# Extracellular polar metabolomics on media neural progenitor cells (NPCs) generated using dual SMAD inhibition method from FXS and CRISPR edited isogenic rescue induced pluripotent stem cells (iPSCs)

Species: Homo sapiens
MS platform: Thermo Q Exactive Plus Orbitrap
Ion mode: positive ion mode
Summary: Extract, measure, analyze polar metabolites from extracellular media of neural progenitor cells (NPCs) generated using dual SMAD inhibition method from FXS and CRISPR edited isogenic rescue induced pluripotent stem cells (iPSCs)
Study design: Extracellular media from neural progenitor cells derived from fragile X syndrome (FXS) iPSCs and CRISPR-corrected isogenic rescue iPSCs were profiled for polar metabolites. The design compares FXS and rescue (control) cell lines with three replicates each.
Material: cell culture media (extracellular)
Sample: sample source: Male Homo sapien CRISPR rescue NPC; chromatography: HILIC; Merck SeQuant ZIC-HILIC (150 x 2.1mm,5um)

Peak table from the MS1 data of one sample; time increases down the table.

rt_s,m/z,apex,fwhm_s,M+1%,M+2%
266,176.118,7.4e4,32,-,-
266,116.090,7.0e4,29,-,-
266,135.092,6.5e4,22,-,-
266,319.136,6.4e4,16,-,-
266,181.141,6.0e4,11,-,-
266,270.154,4.9e4,11,-,-
268,90.055,2.5e5,24,-,-
268,200.092,1.6e5,33,-,-
268,256.175,7.5e4,23,-,-
269,160.097,1.5e5,34,-,-
269,258.073,1.2e5,27,-,-
269,156.102,5.8e4,23,-,-
271,83.061,4.6e5,189,-,-
271,111.055,3.3e5,142,-,-
271,310.128,3.0e5,22,-,-
271,164.092,2.8e5,33,-,-
271,203.110,1.3e5,20,-,-
271,91.095,1.1e5,36,-,-
271,134.071,8.8e4,110,-,-
271,221.115,7.9e4,22,-,-
271,160.901,7.6e4,26,-,-
271,177.066,6.3e4,30,-,-
272,146.117,3.4e5,26,-,-
272,137.071,2.6e5,176,-,-
272,227.085,1.7e5,19,-,-
272,174.112,1.1e5,108,-,-
272,199.156,1.1e5,13,-,-
272,161.071,9.1e4,49,-,-
272,108.081,7.6e4,9,-,-
272,72.045,7.4e4,59,-,-
272,255.243,6.8e4,29,-,-
272,128.107,6.6e4,37,-,-
272,117.066,5.1e4,14,-,-
273,116.107,1.9e5,92,-,-
273,127.058,1.4e5,172,-,-
273,221.092,6.7e4,24,-,-
273,177.138,6.6e4,26,-,-
275,143.154,3.4e5,33,-,-
275,89.071,8.1e4,53,-,-
275,154.050,7.0e4,13,-,-
275,130.050,6.6e4,16,-,-
275,82.066,6.3e4,10,-,-
275,122.060,6.1e4,14,-,-
275,106.053,5.0e4,11,-,-
276,142.050,1.6e5,139,-,-
276,132.121,1.2e5,132,-,-
276,204.123,8.7e4,57,-,-
276,187.144,7.8e4,34,-,-
276,128.090,6.8e4,43,-,-
276,170.092,5.7e4,10,-,-
276,112.112,4.9e4,6,-,-
278,101.071,2.4e5,176,-,-
278,175.144,2.1e5,40,-,-
278,310.248,1.8e5,24,-,-
278,248.077,6.9e4,10,-,-
278,166.134,6.3e4,17,-,-
278,85.040,5.2e4,11,-,-
279,258.170,3.7e5,13,-,-
279,237.090,2.3e5,21,-,-
279,275.075,1.5e5,21,-,-
281,166.072,3.7e5,20,-,-
281,118.091,1.6e5,37,-,-
281,222.122,1.2e5,13,-,-
281,100.040,6.8e4,9,-,-
282,283.122,3.0e5,87,-,-
282,218.138,9.3e4,20,-,-
282,214.064,9.0e4,14,-,-
284,186.123,4.5e5,142,-,-
284,123.040,4.0e5,103,-,-
284,278.247,2.1e5,23,-,-
284,137.082,2.0e5,138,-,-
284,161.096,1.4e5,44,-,-
284,182.081,1.1e5,34,-,-
284,383.217,1.0e5,60,-,-
284,203.121,1.0e5,24,-,-
284,119.049,9.9e4,16,-,-
284,387.194,7.7e4,10,-,-
284,83.086,6.5e4,14,-,-
285,86.060,4.2e5,183,-,-
285,172.116,3.8e5,93,-,-
285,428.275,1.5e5,44,-,-
285,126.091,1.2e5,43,-,-
285,267.077,1.0e5,20,-,-
285,421.172,9.7e4,40,-,-
285,245.149,8.6e4,46,-,-
285,136.076,8.1e4,102,-,-
286,120.075,2.3e5,14,-,-
286,166.076,2.2e5,13,-,-
286,145.097,2.2e5,179,-,-
286,115.050,1.5e5,23,-,-
286,279.159,1.3e5,195,-,-
286,181.141,9.0e4,27,-,-
286,263.081,7.5e4,19,-,-
286,240.142,6.7e4,24,-,-
288,268.133,2.7e5,14,-,-
288,280.121,2.1e5,13,-,-
288,345.086,1.7e5,20,-,-
288,119.073,1.5e5,11,-,-
288,154.053,1.5e5,69,-,-
288,226.024,1.4e5,9,-,-
